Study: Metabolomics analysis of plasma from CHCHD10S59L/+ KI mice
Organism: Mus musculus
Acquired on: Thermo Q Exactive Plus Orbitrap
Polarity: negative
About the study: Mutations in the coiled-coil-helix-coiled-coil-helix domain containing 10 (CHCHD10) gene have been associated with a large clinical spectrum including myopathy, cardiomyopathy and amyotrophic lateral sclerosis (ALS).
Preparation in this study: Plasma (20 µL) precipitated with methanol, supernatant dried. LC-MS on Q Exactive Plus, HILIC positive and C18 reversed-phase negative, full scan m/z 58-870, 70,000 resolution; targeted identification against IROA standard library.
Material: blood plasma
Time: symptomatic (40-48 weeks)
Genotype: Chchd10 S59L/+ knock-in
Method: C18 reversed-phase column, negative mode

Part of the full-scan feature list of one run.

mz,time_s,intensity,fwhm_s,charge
103.039,124,9.7e6,5,1
247.963,124,1.8e6,5,-
253.919,124,1.3e6,4,-
68.994,133,1.8e6,15,-
161.045,136,1.3e6,15,-
103.039,139,1.5e7,7,1
96.959,142,6.9e7,56,-
98.955,143,3.6e6,54,-
241.883,144,2.9e6,56,-
130.086,152,1.7e6,13,-
292.141,152,2.3e6,12,-
131.034,177,3.2e6,5,1
164.071,203,1.1e7,5,1
170.832,204,1.8e6,201,-
207.931,257,3.0e6,363,-
144.066,268,1.5e7,6,1
283.069,273,4.2e6,4,1
235.926,281,4.2e6,399,-
326.125,301,2.9e6,5,1
241.083,309,1.9e6,3,1
287.089,309,1.4e6,3,1
203.082,316,2.4e7,4,1
271.071,316,2.8e6,4,1
348.005,316,1.3e6,4,1
194.045,320,1.1e7,4,1
117.055,326,9.1e6,7,1
158.081,338,1.4e6,3,1
218.103,339,8.2e6,3,1
202.108,346,2.2e6,3,1
144.066,349,3.7e6,5,1
365.136,349,1.6e6,4,1
115.039,353,3.3e6,11,-
200.092,355,1.6e6,3,1
395.194,356,1.5e6,8,1
137.023,357,3.9e6,4,1
181.050,362,1.2e7,4,1
208.061,371,2.3e6,3,1
145.050,376,6.0e6,62,1
156.066,378,2.5e6,4,1
158.081,380,3.2e6,5,1
190.054,387,1.7e6,4,1
259.130,390,2.5e6,4,1
222.077,391,1.4e6,4,1
158.081,395,1.6e7,4,1
138.055,406,6.8e6,3,1
216.981,413,2.6e6,9,1
121.028,414,8.9e6,4,1
293.115,416,1.6e6,3,1
158.081,420,7.6e6,4,1
188.986,422,9.5e6,10,1
246.038,426,6.0e6,5,1
134.060,426,5.5e6,4,1
379.092,426,1.6e6,3,1
178.050,426,9.3e7,4,1
200.092,427,2.7e6,8,1
172.097,438,2.4e7,3,1
240.085,438,1.7e6,3,1
230.997,448,5.1e6,6,1
159.065,453,4.2e6,24,1
172.040,458,2.4e6,4,1
188.092,464,1.3e6,4,1
327.073,465,2.3e6,4,1
192.066,466,7.6e6,4,1
222.026,470,1.5e6,4,1
258.135,470,1.3e6,3,1
158.081,473,4.8e6,4,1
172.991,474,5.2e7,9,1
336.073,474,2.4e6,4,1
241.119,478,1.5e6,3,1
131.070,480,3.5e6,16,1
287.162,483,2.1e6,3,1
290.173,485,5.4e6,5,1
258.135,485,1.4e6,3,1
276.157,485,1.2e6,5,-
158.081,487,8.7e6,4,1
212.002,489,2.3e7,9,1
216.124,493,1.3e6,5,1
338.089,495,1.7e6,4,1
293.118,497,5.4e6,3,1
241.119,501,6.4e6,3,1
172.097,502,2.6e6,4,1
129.055,504,1.4e6,6,1
818.855,506,1.2e6,3,2
221.947,508,2.0e6,150,-
215.002,510,2.3e6,5,1
192.066,511,7.7e6,4,1
208.061,512,1.6e6,4,1
172.097,513,1.7e7,4,1
130.086,513,2.0e6,3,1
240.085,513,1.8e6,3,1
174.955,513,5.4e6,90,-
115.920,517,1.5e7,105,-
142.123,517,2.5e6,1,1
286.039,518,3.0e7,3,1
222.090,518,7.9e6,3,1
255.104,518,4.3e6,5,-
231.077,518,4.2e6,3,1
204.066,518,3.4e6,6,1
463.205,518,3.1e6,4,-
208.095,518,2.8e6,5,-
284.045,518,1.8e6,3,-
186.113,518,1.3e9,4,1
125.096,518,1.5e7,4,1
456.158,518,2.4e6,3,1
395.217,518,2.1e7,4,1
373.235,518,1.8e7,3,1
168.102,518,1.4e6,4,-
254.101,519,3.9e7,5,-
188.117,519,6.1e6,4,-
134.894,519,2.0e6,3,-
305.013,519,2.0e6,3,1
224.087,519,2.7e6,3,-
68.994,519,1.6e6,137,-
598.303,519,1.3e6,3,-
244.072,519,3.3e6,5,-
457.188,519,2.0e6,5,1
316.072,520,1.7e6,4,-
214.108,520,2.3e6,6,-
322.089,521,2.7e6,6,1
224.056,521,1.6e6,4,1
144.044,521,1.7e6,1,-
144.045,522,7.4e6,3,-
221.947,524,2.1e6,60,1
235.926,524,2.1e6,59,-
240.124,524,1.8e6,3,1
116.920,524,2.2e6,100,-
230.140,524,1.9e6,3,1
216.124,525,2.2e6,4,1
234.135,525,2.1e6,4,1
248.150,525,1.4e6,4,1
99.925,525,1.5e6,99,-
172.097,525,1.6e7,4,1
240.085,525,2.0e6,3,1
144.922,526,1.4e6,15,-
426.191,527,2.5e6,3,1
245.013,528,3.6e6,5,1
247.119,528,1.9e6,4,1
129.055,529,1.9e7,6,1
197.043,529,2.1e6,6,-
164.034,529,1.5e6,4,1
245.093,529,4.4e6,3,1
226.108,530,3.2e6,5,1
206.082,530,5.3e6,4,1
201.113,531,2.3e6,3,1
257.035,534,1.5e6,6,-
173.081,534,1.0e8,5,1
195.063,534,1.6e7,6,1
111.080,534,3.5e6,5,-
369.153,534,1.3e6,4,1
359.125,534,2.1e6,3,1
263.052,535,2.1e6,6,1
172.097,535,1.4e7,4,1
242.140,535,1.6e6,3,1
240.085,535,1.4e6,4,1
206.082,536,1.2e7,4,1
274.070,537,1.3e6,4,1
258.135,539,5.0e6,6,1
226.108,540,3.3e6,5,-
202.108,540,2.9e6,4,1
239.997,540,1.6e6,5,1
157.086,541,2.9e6,6,-
189.016,542,1.4e6,3,1
121.028,542,2.4e6,5,1
210.113,543,2.6e6,4,1
129.055,545,1.6e7,6,1
187.007,545,2.3e6,6,1
197.043,545,2.2e6,5,1
171.066,546,1.9e6,5,1
204.066,551,6.7e6,3,1
242.013,552,2.0e6,5,1
236.093,552,1.9e6,3,1
254.140,553,1.6e6,3,1
241.108,561,5.4e6,4,1
417.120,562,1.3e6,3,1
240.124,562,4.1e6,3,1
246.992,563,6.0e6,5,1
353.209,563,1.2e6,3,1
217.108,563,1.6e6,5,1
189.113,566,3.0e6,3,1
200.129,567,1.9e7,3,1
401.230,567,2.4e6,5,1
268.117,567,2.0e6,3,1
254.140,567,2.7e6,3,1
210.150,567,1.7e6,3,1
297.098,568,6.2e6,4,1
137.023,570,1.7e6,6,-
261.135,570,2.9e6,4,1
385.235,573,1.5e7,3,1
189.113,573,3.0e6,3,1
471.181,573,1.3e6,3,1
571.234,574,2.3e6,3,1
243.124,574,1.8e6,5,1
151.039,574,8.6e6,6,1
230.997,574,1.4e8,6,1
298.985,574,3.2e6,6,-
373.235,577,2.2e6,3,1
231.124,581,1.9e6,4,1
371.219,581,8.9e6,3,1
457.165,581,1.7e6,4,1
224.129,581,1.8e7,4,1
